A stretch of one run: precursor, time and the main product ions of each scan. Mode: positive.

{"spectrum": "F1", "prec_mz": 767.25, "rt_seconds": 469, "mz": [336.0529,338.0495,340.0415,342.0368,391.0502,393.0471,444.0513,446.0539,448.0491,499.0542], "i": [48,100,70,40,46,44,43,50,46,39]}

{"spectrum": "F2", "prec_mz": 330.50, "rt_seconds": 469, "mz": [75.0257,76.0247,77.0205,117.0733,118.0720,242.2281,286.2016,286.2183,287.2214,328.2665], "i": [100,7,4,22,3,5,3,23,6,11]}

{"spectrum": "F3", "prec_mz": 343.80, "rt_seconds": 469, "mz": [75.0257,75.0306,117.0702,117.0733,286.2159,286.2207,286.2350,287.2119,287.2214,287.2286], "i": [72,18,21,25,98,100,27,18,23,20]}

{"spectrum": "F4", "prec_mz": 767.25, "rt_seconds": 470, "mz": [285.0502,336.0504,338.0496,340.0443,342.0422,391.0419,391.0586,444.0394,446.0510,446.0629], "i": [31,54,100,65,30,35,40,33,39,41]}

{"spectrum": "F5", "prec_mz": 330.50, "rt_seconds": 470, "mz": [75.0243,76.0234,76.0258,117.0716,117.0746,242.2258,286.2158,286.2253,287.2237,328.2690], "i": [100,7,5,21,16,5,19,15,5,7]}

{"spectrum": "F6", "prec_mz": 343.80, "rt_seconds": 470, "mz": [75.0256,117.0670,117.0731,117.0777,242.2324,286.2182,286.2230,286.2277,287.2165,287.2237], "i": [100,17,33,12,14,74,68,57,15,26]}

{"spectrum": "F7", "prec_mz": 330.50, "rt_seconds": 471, "mz": [75.0255,76.0221,77.0215,88.0565,117.0701,118.0749,242.2258,286.2182,287.2213,328.2639], "i": [100,7,3,2,17,2,5,23,5,8]}

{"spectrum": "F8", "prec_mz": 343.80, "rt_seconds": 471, "mz": [75.0255,117.0716,242.2236,242.2302,242.2346,286.2158,286.2206,287.2118,287.2213,287.2285], "i": [100,23,8,17,11,94,97,12,21,21]}

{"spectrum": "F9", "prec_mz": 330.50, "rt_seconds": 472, "mz": [75.0242,76.0245,77.0227,117.0730,118.0748,242.2278,286.2204,287.2212,328.2663,328.2790], "i": [100,4,4,17,2,4,22,5,6,5]}

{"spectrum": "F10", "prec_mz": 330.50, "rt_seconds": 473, "mz": [75.0257,76.0247,76.0272,117.0718,286.2089,286.2209,286.2280,286.2352,287.2240,328.2667], "i": [100,6,6,24,11,21,18,7,5,8]}

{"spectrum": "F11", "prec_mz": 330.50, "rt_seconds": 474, "mz": [75.0244,76.0259,77.0217,117.0732,118.0719,242.2215,286.2183,287.2214,328.2409,328.2690], "i": [100,6,3,24,3,7,28,7,3,8]}

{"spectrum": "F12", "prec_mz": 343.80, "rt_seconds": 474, "mz": [75.0257,76.0247,77.0204,117.0702,149.0212,230.2060,242.2215,286.2207,286.2397,287.2214], "i": [100,6,4,31,6,6,8,76,12,18]}

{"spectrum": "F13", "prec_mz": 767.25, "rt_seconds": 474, "mz": [285.0478,336.0530,338.0496,340.0494,391.0474,393.0499,444.0483,446.0539,448.0491,499.0511], "i": [47,51,100,84,56,48,46,49,40,39]}

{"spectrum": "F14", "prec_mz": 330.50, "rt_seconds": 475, "mz": [75.0244,76.0235,77.0204,117.0717,118.0750,242.2303,286.2206,287.2238,288.2239,328.2664], "i": [100,6,3,24,3,4,19,4,1,6]}

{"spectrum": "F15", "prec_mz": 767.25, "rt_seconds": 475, "mz": [336.0504,338.0495,340.0416,342.0395,391.0558,393.0443,444.0631,446.0539,448.0520,499.0479], "i": [57,100,85,34,61,38,49,47,42,38]}

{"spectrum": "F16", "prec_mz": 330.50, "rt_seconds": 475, "mz": [75.0242,76.0257,77.0202,117.0700,118.0763,149.0209,242.2300,286.2204,287.2187,328.2610], "i": [100,6,6,20,2,3,5,23,5,6]}

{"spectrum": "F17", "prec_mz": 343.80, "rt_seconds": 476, "mz": [75.0255,117.0715,242.2300,242.2344,286.2156,286.2204,286.2251,287.2211,287.2331,328.2687], "i": [100,32,11,10,78,76,70,19,11,9]}

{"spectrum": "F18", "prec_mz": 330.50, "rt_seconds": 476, "mz": [75.0244,76.0259,76.0320,77.0216,117.0716,242.2279,286.2252,287.2140,287.2259,328.2662], "i": [100,11,3,4,21,4,21,5,5,8]}

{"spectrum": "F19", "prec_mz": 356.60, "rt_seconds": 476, "mz": [75.0244,75.0293,85.0607,85.0633,85.0659,117.0686,180.1713,180.1770,224.1638,224.1659], "i": [100,32,20,32,21,23,21,25,23,23]}

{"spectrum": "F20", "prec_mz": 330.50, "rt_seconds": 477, "mz": [75.0256,76.0246,76.0308,77.0216,117.0732,118.0750,242.2280,286.2182,287.2261,328.2588], "i": [100,5,3,3,19,3,4,18,4,6]}

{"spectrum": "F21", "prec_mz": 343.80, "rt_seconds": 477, "mz": [75.0256,76.0259,117.0717,242.2258,242.2302,286.2182,287.2094,287.2190,287.2238,287.2285], "i": [100,8,22,9,8,60,9,11,13,12]}

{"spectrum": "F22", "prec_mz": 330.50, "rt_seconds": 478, "mz": [75.0244,76.0259,76.0295,117.0731,286.2204,286.2252,287.2188,287.2260,328.2611,328.2687], "i": [100,6,5,26,21,16,5,5,5,8]}

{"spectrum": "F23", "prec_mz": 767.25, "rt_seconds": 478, "mz": [285.0452,336.0527,338.0518,340.0517,342.0418,342.0497,391.0499,393.0468,444.0598,446.0565], "i": [34,45,100,62,24,24,33,38,34,43]}

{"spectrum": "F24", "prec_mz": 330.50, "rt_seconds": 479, "mz": [75.0254,76.0232,76.0269,117.0745,242.2321,286.2155,286.2203,287.2210,287.2258,328.2610], "i": [100,5,5,17,5,19,21,5,5,7]}

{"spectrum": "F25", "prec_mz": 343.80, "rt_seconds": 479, "mz": [75.0242,76.0269,117.0729,230.2164,286.2203,286.2274,287.2138,287.2210,287.2258,287.2330], "i": [96,11,43,8,100,66,21,35,25,9]}

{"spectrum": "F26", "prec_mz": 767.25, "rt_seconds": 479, "mz": [336.0500,338.0439,340.0490,391.0526,393.0495,444.0508,446.0535,448.0457,499.0569,501.0567], "i": [50,100,78,55,65,57,70,41,43,34]}

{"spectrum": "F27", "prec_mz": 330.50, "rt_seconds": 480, "mz": [75.0243,76.0233,76.0258,76.0282,117.0746,286.2227,286.2299,287.2234,328.2635,328.2686], "i": [100,4,5,5,19,19,10,4,6,6]}

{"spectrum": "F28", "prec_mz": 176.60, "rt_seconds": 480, "mz": [71.9280,72.9340,72.9364,75.0255,77.0351,77.0388,80.0501,91.0530,119.0500,149.0226], "i": [32,62,60,36,24,28,26,43,40,100]}

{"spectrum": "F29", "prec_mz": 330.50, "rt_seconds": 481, "mz": [75.0255,76.0282,77.0202,117.0715,118.0717,157.1016,242.2322,286.2203,287.2211,328.2687], "i": [100,6,3,20,3,2,5,25,6,6]}

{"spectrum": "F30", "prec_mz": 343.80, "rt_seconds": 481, "mz": [75.0242,117.0715,117.0745,242.2322,286.2132,286.2179,286.2251,287.2139,287.2187,287.2234], "i": [100,31,25,16,63,82,75,17,21,20]}

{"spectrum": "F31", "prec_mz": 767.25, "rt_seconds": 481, "mz": [285.0498,336.0526,338.0492,340.0490,391.0638,393.0523,444.0539,444.0717,446.0535,497.0549], "i": [35,54,100,66,32,37,43,35,41,31]}

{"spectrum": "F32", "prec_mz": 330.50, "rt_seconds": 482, "mz": [75.0254,76.0257,77.0214,117.0714,117.0791,242.2321,286.2179,287.2210,328.2661,328.2865], "i": [100,6,4,21,5,5,25,7,10,3]}

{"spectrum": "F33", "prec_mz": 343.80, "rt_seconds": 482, "mz": [75.0242,75.0315,117.0730,242.2277,242.2343,286.2203,286.2250,287.2067,287.2162,287.2306], "i": [81,12,19,16,10,100,92,12,21,15]}

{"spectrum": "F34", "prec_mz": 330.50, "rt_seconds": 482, "mz": [75.0254,76.0257,117.0715,117.0745,286.2180,286.2347,287.2211,287.2283,328.2636,328.2738], "i": [100,7,18,14,27,8,7,6,8,8]}

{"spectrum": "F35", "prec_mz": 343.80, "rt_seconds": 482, "mz": [75.0254,117.0684,117.0715,117.0745,242.2278,286.2180,286.2394,287.2115,287.2259,287.2354], "i": [93,21,24,19,10,100,10,12,21,9]}

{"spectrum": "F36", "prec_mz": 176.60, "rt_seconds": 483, "mz": [71.9281,72.9353,75.0231,90.9011,91.0518,98.9623,119.0486,149.0211,149.0245,149.0297], "i": [42,100,26,26,31,29,27,69,66,31]}

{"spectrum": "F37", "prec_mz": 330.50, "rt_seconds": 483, "mz": [75.0256,76.0258,77.0216,117.0716,118.0718,242.2258,286.2181,287.2069,287.2261,328.2638], "i": [100,9,4,23,2,5,24,2,6,7]}

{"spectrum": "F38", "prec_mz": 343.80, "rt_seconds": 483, "mz": [75.0256,75.0280,117.0716,117.0777,242.2302,286.2206,286.2420,287.2093,287.2189,287.2237], "i": [100,58,39,14,11,86,10,16,20,24]}

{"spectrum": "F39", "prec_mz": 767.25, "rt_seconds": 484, "mz": [336.0503,338.0520,340.0519,342.0420,391.0529,393.0526,444.0541,444.0690,446.0568,499.0573], "i": [64,100,78,40,42,41,47,40,58,38]}

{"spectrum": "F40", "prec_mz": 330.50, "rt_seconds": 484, "mz": [75.0244,76.0271,77.0229,117.0701,118.0750,242.2258,286.2158,287.2141,287.2285,328.2638], "i": [100,5,3,24,3,6,24,5,6,9]}

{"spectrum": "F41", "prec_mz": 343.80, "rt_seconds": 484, "mz": [75.0244,76.0271,77.0216,117.0701,230.2124,242.2258,286.2182,287.2261,288.2214,328.2715], "i": [100,6,4,28,5,10,97,20,7,6]}

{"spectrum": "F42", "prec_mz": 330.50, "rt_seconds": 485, "mz": [75.0243,77.0216,117.0716,242.2301,286.2205,287.2165,287.2237,328.2612,328.2663,328.2714], "i": [100,4,18,4,17,6,5,5,6,5]}

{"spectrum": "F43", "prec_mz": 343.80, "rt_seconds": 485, "mz": [75.0256,117.0716,242.2280,242.2323,286.2181,286.2229,287.2141,287.2213,287.2260,287.2308], "i": [100,28,10,10,98,90,14,19,20,18]}

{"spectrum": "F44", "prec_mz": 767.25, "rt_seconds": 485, "mz": [285.0524,336.0503,338.0520,340.0467,391.0584,393.0497,444.0511,446.0508,448.0490,497.0552], "i": [35,51,100,71,58,45,54,53,36,42]}

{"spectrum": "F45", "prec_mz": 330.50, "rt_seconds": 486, "mz": [75.0242,76.0245,77.0227,117.0730,118.0778,242.2343,286.2202,286.2393,287.2234,328.2686], "i": [100,7,6,26,3,7,29,5,9,9]}

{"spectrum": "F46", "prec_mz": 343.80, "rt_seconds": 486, "mz": [75.0242,117.0699,117.0730,242.2277,286.2059,286.2155,286.2202,287.2186,287.2234,287.2305], "i": [100,16,16,12,14,64,62,14,11,13]}

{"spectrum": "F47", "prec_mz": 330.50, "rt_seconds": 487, "mz": [75.0241,76.0256,77.0213,117.0729,118.0701,242.2299,286.2036,286.2203,287.2258,328.2635], "i": [100,4,4,19,2,4,4,16,5,6]}

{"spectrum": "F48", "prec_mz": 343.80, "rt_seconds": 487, "mz": [75.0241,76.0281,117.0744,230.2078,242.2321,286.2179,287.2067,287.2234,288.2187,328.2686], "i": [100,7,20,4,10,72,7,14,5,4]}

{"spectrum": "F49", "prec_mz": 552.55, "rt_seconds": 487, "mz": [147.0797,165.0891,195.0582,195.0661,217.1219,271.0587,271.0633,271.0679,397.2104,455.2460], "i": [67,72,78,100,61,61,72,78,84,61]}

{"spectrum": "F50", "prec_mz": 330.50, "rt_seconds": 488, "mz": [75.0242,76.0245,77.0215,117.0730,118.0732,242.2300,286.2180,286.2419,287.2260,328.2662], "i": [100,5,4,19,3,4,20,3,5,6]}

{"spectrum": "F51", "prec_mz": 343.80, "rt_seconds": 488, "mz": [75.0255,117.0715,117.0745,117.0776,242.2234,242.2322,286.2204,287.2116,287.2188,287.2235], "i": [100,21,22,12,11,13,84,11,20,18]}

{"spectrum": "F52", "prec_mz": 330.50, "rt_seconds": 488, "mz": [75.0243,76.0257,77.0215,88.0551,117.0700,118.0779,242.2278,286.2204,287.2163,328.2687], "i": [100,6,3,2,21,2,4,21,5,7]}

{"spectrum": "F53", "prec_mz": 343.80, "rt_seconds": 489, "mz": [75.0255,117.0669,117.0700,117.0730,117.0776,286.2180,286.2228,287.2140,287.2211,287.2283], "i": [100,18,27,31,16,84,75,13,30,14]}

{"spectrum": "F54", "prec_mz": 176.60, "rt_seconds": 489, "mz": [71.9293,72.9341,72.9365,75.0268,77.0377,91.0531,91.0558,119.0471,149.0228,149.0263], "i": [41,63,71,37,35,56,55,36,100,91]}

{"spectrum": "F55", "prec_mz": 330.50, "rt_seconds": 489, "mz": [75.0244,76.0258,77.0265,117.0731,118.0719,242.2280,286.2206,287.2261,288.2238,328.2639], "i": [100,6,2,17,2,4,19,5,1,7]}

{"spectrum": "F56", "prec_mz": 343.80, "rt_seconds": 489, "mz": [75.0256,117.0716,117.0747,117.0777,242.2302,286.2111,286.2206,286.2302,287.2190,287.2285], "i": [100,29,25,13,13,57,92,49,20,15]}

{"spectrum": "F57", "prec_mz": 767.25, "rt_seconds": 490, "mz": [336.0504,338.0495,340.0494,342.0395,391.0502,393.0471,393.0638,444.0572,446.0479,448.0551], "i": [63,100,81,34,57,50,39,51,63,40]}

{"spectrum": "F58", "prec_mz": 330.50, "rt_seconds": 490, "mz": [75.0244,76.0247,77.0229,117.0717,118.0765,242.2324,286.2205,287.2165,287.2284,328.2663], "i": [100,5,4,20,3,4,21,8,6,8]}

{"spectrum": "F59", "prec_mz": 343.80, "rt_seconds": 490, "mz": [75.0244,75.0305,117.0717,242.2258,286.2181,286.2277,287.2069,287.2117,287.2189,287.2260], "i": [100,25,24,12,67,46,8,12,15,18]}

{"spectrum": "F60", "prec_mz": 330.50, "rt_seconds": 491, "mz": [75.0255,76.0245,77.0228,117.0731,118.0733,242.2279,286.2180,286.2419,287.2236,328.2662], "i": [100,4,4,21,3,5,19,2,5,8]}

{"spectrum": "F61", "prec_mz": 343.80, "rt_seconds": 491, "mz": [75.0243,76.0270,117.0731,242.2279,242.2388,286.2180,287.2116,287.2236,288.2189,288.2237], "i": [100,5,27,8,5,79,8,17,5,5]}

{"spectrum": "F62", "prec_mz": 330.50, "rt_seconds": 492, "mz": [75.0244,76.0247,77.0191,117.0716,117.0808,118.0765,242.2345,286.2181,287.2260,328.2714], "i": [100,6,4,20,3,2,5,23,6,8]}

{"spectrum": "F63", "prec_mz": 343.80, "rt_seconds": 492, "mz": [75.0244,117.0671,117.0716,242.2280,242.2323,286.2062,286.2181,287.2165,287.2236,287.2308], "i": [82,13,21,10,11,20,100,21,19,14]}

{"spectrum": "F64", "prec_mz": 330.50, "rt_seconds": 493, "mz": [75.0256,76.0271,77.0203,117.0716,118.0749,242.2258,242.2434,286.2206,287.2261,328.2716], "i": [100,6,4,22,2,5,2,25,5,9]}

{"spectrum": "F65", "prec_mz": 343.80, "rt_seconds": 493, "mz": [75.0243,76.0258,117.0716,242.2280,242.2346,286.2182,286.2278,287.2190,287.2261,288.2215], "i": [100,6,23,10,6,64,40,21,15,6]}

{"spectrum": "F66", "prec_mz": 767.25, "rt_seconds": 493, "mz": [336.0556,338.0521,340.0442,391.0530,444.0632,446.0450,446.0599,448.0521,497.0617,499.0575], "i": [50,100,62,36,36,42,47,39,36,40]}

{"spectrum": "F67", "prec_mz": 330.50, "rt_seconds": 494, "mz": [75.0243,76.0246,77.0216,117.0731,118.0734,242.2258,286.2205,287.2165,288.2166,328.2663], "i": [100,6,3,19,1,5,22,4,2,8]}

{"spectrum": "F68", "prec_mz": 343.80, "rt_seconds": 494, "mz": [75.0243,117.0685,117.0716,242.2258,242.2301,242.2367,286.2181,287.2141,287.2237,287.2308], "i": [100,17,21,10,11,9,76,13,19,13]}

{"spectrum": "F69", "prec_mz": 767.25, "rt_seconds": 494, "mz": [336.0529,338.0468,340.0467,342.0446,391.0584,393.0470,444.0630,446.0478,448.0490,499.0478], "i": [57,100,87,42,56,50,52,75,59,37]}

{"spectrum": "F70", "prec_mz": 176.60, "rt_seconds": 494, "mz": [71.9258,71.9281,72.9341,72.9365,75.0232,77.0365,91.0532,119.0441,149.0195,149.0229], "i": [45,40,100,84,41,39,61,34,93,85]}

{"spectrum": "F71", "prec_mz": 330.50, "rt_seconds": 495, "mz": [75.0244,76.0259,77.0229,117.0702,242.2259,242.2347,286.2184,286.2398,287.2215,328.2666], "i": [100,4,5,19,4,4,19,3,7,7]}

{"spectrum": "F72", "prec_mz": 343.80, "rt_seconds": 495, "mz": [75.0244,76.0247,117.0732,242.2216,242.2303,286.2207,286.2374,287.2215,288.2120,288.2311], "i": [100,7,20,6,8,80,14,18,5,5]}

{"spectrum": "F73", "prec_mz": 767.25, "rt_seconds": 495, "mz": [285.0479,336.0531,338.0522,340.0469,342.0448,391.0504,393.0472,444.0544,446.0481,499.0513], "i": [34,49,100,61,38,37,40,41,51,29]}

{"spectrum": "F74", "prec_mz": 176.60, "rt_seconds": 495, "mz": [71.9268,72.9352,75.0242,77.0363,81.0680,89.9380,91.0517,96.9603,98.9608,149.0244], "i": [36,71,34,33,32,34,58,37,34,100]}

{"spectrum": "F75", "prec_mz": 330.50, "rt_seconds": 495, "mz": [75.0242,76.0257,77.0239,117.0715,118.0748,242.2344,286.2204,287.2212,288.2141,328.2688], "i": [100,5,3,21,2,4,23,5,1,7]}

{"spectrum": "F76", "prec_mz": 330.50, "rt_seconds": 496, "mz": [75.0254,75.0535,76.0257,77.0202,117.0714,118.0732,242.2300,286.2227,287.2259,328.2661], "i": [100,2,7,3,19,2,5,21,5,6]}

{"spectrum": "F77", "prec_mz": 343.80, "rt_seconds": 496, "mz": [75.0254,117.0699,242.2168,242.2212,242.2256,242.2300,286.2227,287.2115,287.2211,287.2306], "i": [100,26,6,7,12,12,87,10,18,13]}

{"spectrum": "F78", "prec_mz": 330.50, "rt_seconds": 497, "mz": [75.0256,76.0246,77.0228,117.0731,118.0780,242.2302,286.2230,287.2166,288.2119,328.2715], "i": [100,5,3,19,2,4,17,4,2,5]}

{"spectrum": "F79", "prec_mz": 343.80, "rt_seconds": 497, "mz": [75.0256,76.0246,76.0270,117.0701,117.0731,242.2280,242.2346,286.2182,286.2254,287.2213], "i": [100,8,6,17,26,13,7,79,64,22]}

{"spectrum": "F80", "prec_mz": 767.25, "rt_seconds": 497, "mz": [336.0478,338.0495,340.0520,391.0530,393.0387,393.0499,444.0513,446.0539,448.0491,499.0574], "i": [58,100,73,50,37,37,40,51,37,41]}

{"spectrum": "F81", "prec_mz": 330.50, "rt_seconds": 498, "mz": [75.0244,76.0271,77.0216,117.0717,118.0735,242.2303,286.2231,287.2262,288.2191,328.2639], "i": [100,5,3,17,2,4,20,4,2,7]}

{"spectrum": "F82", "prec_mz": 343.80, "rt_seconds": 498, "mz": [75.0244,117.0732,242.2237,242.2303,286.2183,286.2374,287.2023,287.2142,287.2214,287.2357], "i": [100,36,8,9,84,15,7,14,19,9]}

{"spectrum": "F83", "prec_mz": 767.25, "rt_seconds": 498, "mz": [285.0478,336.0556,338.0470,340.0468,342.0343,342.0552,391.0502,393.0499,444.0573,446.0629], "i": [40,43,100,65,28,31,35,30,35,33]}

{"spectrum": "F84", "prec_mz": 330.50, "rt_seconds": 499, "mz": [75.0255,76.0233,117.0730,117.0806,242.2278,286.2203,286.2370,287.2115,287.2234,328.2635], "i": [100,7,20,5,6,24,5,5,7,6]}

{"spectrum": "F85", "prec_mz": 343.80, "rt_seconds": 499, "mz": [75.0255,76.0257,76.0282,117.0715,230.2079,242.2322,286.2179,287.2211,287.2282,288.2188], "i": [100,6,6,26,6,14,95,26,19,8]}

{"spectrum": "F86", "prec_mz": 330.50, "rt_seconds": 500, "mz": [75.0244,76.0246,76.0308,77.0216,117.0716,118.0749,242.2280,286.2206,287.2285,328.2638], "i": [100,5,2,3,17,3,3,21,6,7]}

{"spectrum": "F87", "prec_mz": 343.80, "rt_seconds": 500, "mz": [75.0231,75.0256,117.0686,117.0732,242.2280,286.2182,286.2349,287.2189,287.2237,287.2309], "i": [90,96,23,27,14,100,32,19,20,14]}

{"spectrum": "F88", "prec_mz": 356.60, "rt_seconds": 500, "mz": [75.0256,75.0305,117.0701,117.0747,145.0990,180.1732,224.1639,224.1702,280.1654,340.2340], "i": [100,21,34,28,16,29,26,18,15,20]}

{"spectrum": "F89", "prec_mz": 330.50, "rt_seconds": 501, "mz": [75.0243,76.0234,77.0228,117.0716,118.0703,118.0779,242.2257,286.2156,287.2188,328.2585], "i": [100,6,3,17,2,2,5,21,5,6]}

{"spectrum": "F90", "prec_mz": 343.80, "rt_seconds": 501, "mz": [75.0256,76.0258,117.0716,242.2279,242.2366,286.2180,286.2371,287.2164,287.2212,288.2189], "i": [100,7,21,11,6,80,13,14,21,5]}

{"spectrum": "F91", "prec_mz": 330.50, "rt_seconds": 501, "mz": [75.0244,76.0259,77.0241,117.0732,118.0734,242.2301,286.2181,286.2396,287.2212,328.2611], "i": [100,5,2,18,3,5,21,2,5,6]}

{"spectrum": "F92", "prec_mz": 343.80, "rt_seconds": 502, "mz": [75.0256,117.0732,242.2235,242.2279,242.2323,286.2157,286.2396,287.2164,287.2212,287.2284], "i": [100,22,11,13,22,93,14,22,29,15]}

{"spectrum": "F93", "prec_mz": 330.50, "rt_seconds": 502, "mz": [75.0244,76.0259,77.0204,117.0732,118.0734,242.2280,286.2182,286.2420,287.2261,328.2663], "i": [100,6,3,18,2,5,22,3,5,6]}

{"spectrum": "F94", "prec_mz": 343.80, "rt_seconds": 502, "mz": [75.0244,117.0732,242.2280,242.2324,286.2039,286.2086,286.2206,287.2189,287.2285,287.2332], "i": [100,20,13,12,13,35,81,23,17,8]}

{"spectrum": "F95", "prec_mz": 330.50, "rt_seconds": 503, "mz": [75.0243,76.0258,77.0191,117.0731,118.0764,242.2302,286.2039,286.2206,287.2165,328.2715], "i": [100,8,5,23,3,10,4,26,9,8]}

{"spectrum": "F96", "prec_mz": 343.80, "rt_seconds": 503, "mz": [75.0243,76.0246,77.0203,117.0716,242.2302,242.2346,286.2039,286.2182,287.2189,287.2237], "i": [100,8,5,29,11,11,11,72,16,15]}

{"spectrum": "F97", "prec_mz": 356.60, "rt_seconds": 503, "mz": [75.0243,75.0280,117.0716,117.0762,180.1675,180.1732,224.1575,224.1618,224.1660,224.1723], "i": [100,56,35,27,17,26,22,21,29,21]}

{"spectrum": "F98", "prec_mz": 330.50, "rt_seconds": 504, "mz": [75.0244,76.0259,77.0216,117.0732,118.0719,119.0703,242.2280,286.2206,287.2237,328.2664], "i": [100,6,3,21,2,2,4,20,5,7]}

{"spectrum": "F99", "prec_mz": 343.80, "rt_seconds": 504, "mz": [71.0468,75.0256,76.0259,77.0229,117.0686,242.2280,286.2206,286.2397,287.2213,288.2118], "i": [3,100,7,3,23,10,55,8,12,4]}

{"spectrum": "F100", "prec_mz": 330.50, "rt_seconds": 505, "mz": [75.0244,76.0235,77.0217,117.0717,118.0750,242.2280,286.2181,287.2213,328.2586,328.2689], "i": [100,5,2,17,2,4,23,4,5,6]}

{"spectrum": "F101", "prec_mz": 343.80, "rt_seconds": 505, "mz": [75.0244,76.0247,85.0647,117.0686,230.2059,242.2280,284.2053,286.2181,286.2372,287.2165], "i": [100,10,5,24,4,8,4,81,14,18]}

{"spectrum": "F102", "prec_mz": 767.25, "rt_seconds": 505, "mz": [285.0477,336.0528,338.0520,340.0492,342.0393,391.0556,393.0413,393.0553,444.0570,446.0417], "i": [28,67,100,70,29,44,38,33,42,34]}

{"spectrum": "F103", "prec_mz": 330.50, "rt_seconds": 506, "mz": [75.0243,76.0245,117.0730,242.2278,242.2322,286.2204,287.2140,287.2235,328.2610,328.2687], "i": [100,6,19,4,6,21,5,6,6,8]}

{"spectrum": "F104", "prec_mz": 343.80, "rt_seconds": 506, "mz": [75.0243,76.0270,77.0215,85.0658,117.0715,230.2036,230.2122,242.2278,286.2204,287.2211], "i": [100,8,4,8,18,3,5,11,60,17]}

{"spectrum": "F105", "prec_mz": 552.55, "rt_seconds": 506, "mz": [139.0750,161.0958,195.0603,195.0643,195.0722,397.1964,397.2020,397.2132,397.2245,481.2422], "i": [64,59,70,64,70,77,100,71,59,64]}

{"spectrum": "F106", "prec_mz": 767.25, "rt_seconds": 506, "mz": [285.0428,336.0527,338.0518,340.0491,391.0555,393.0496,444.0569,446.0417,446.0536,499.0570], "i": [44,61,100,85,46,49,68,52,51,44]}

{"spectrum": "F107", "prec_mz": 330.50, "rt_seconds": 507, "mz": [75.0254,76.0269,77.0202,117.0699,118.0716,242.2277,286.2227,287.2234,288.2187,328.2686], "i": [100,6,4,18,3,6,26,6,2,9]}

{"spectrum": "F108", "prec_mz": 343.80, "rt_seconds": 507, "mz": [75.0242,76.0244,76.0269,117.0729,242.2211,242.2255,242.2299,286.2227,287.2210,287.2282], "i": [100,6,6,25,6,7,9,60,17,13]}

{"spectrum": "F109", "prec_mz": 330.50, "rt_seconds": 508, "mz": [75.0255,76.0233,77.0215,117.0715,118.0717,242.2255,286.2226,287.2210,288.2163,328.2686], "i": [100,7,3,20,3,5,24,4,1,7]}

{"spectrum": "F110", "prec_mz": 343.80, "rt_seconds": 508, "mz": [75.0255,117.0715,117.0745,242.2255,286.2202,286.2393,287.2138,287.2210,287.2258,287.2306], "i": [100,16,16,8,53,10,10,10,14,8]}

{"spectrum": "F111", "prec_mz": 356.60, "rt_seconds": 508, "mz": [75.0255,117.0700,117.0745,180.1693,180.1711,180.1768,180.1806,224.1615,224.1679,340.2232], "i": [100,25,27,17,17,19,13,18,18,13]}

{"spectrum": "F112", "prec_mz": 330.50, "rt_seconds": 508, "mz": [75.0255,76.0257,77.0240,117.0715,118.0763,242.2300,286.2204,287.2211,288.2212,328.2662], "i": [100,6,3,17,2,5,21,6,2,7]}

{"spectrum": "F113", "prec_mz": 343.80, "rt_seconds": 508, "mz": [75.0243,117.0654,117.0700,242.2234,242.2300,242.2322,286.2180,287.2188,287.2235,287.2307], "i": [100,7,22,7,8,8,61,11,12,12]}

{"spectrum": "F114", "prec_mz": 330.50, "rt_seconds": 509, "mz": [75.0256,76.0271,77.0216,88.0592,117.0716,118.0734,242.2279,286.2228,287.2212,328.2611], "i": [100,6,3,1,18,2,4,21,5,6]}

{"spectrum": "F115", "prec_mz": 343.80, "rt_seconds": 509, "mz": [75.0243,117.0716,286.2157,286.2205,286.2276,286.2348,287.2093,287.2188,287.2284,287.2332], "i": [100,25,53,66,44,19,9,17,16,11]}

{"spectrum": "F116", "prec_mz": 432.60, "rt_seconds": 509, "mz": [89.0587,119.0856,123.0790,133.0958,133.0991,135.0770,147.1142,149.0916,159.1130,171.1168], "i": [75,84,75,75,75,92,92,75,75,100]}

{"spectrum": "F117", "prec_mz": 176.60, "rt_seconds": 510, "mz": [69.0669,72.9353,79.0526,81.0681,81.0706,83.0832,95.0834,149.0193,149.0245,163.1486], "i": [73,100,67,89,66,83,79,85,93,98]}

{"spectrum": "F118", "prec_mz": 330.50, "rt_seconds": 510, "mz": [75.0243,76.0258,77.0216,88.0579,117.0716,118.0703,242.2301,286.2228,287.2211,328.2610], "i": [100,5,4,1,21,2,4,19,7,7]}

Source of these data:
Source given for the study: Water
Preparation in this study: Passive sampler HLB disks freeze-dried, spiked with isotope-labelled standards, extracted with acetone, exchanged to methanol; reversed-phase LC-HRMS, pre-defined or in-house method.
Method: in-house method, reversed-phase LC-HRMS
Material: river water passive sampler extract
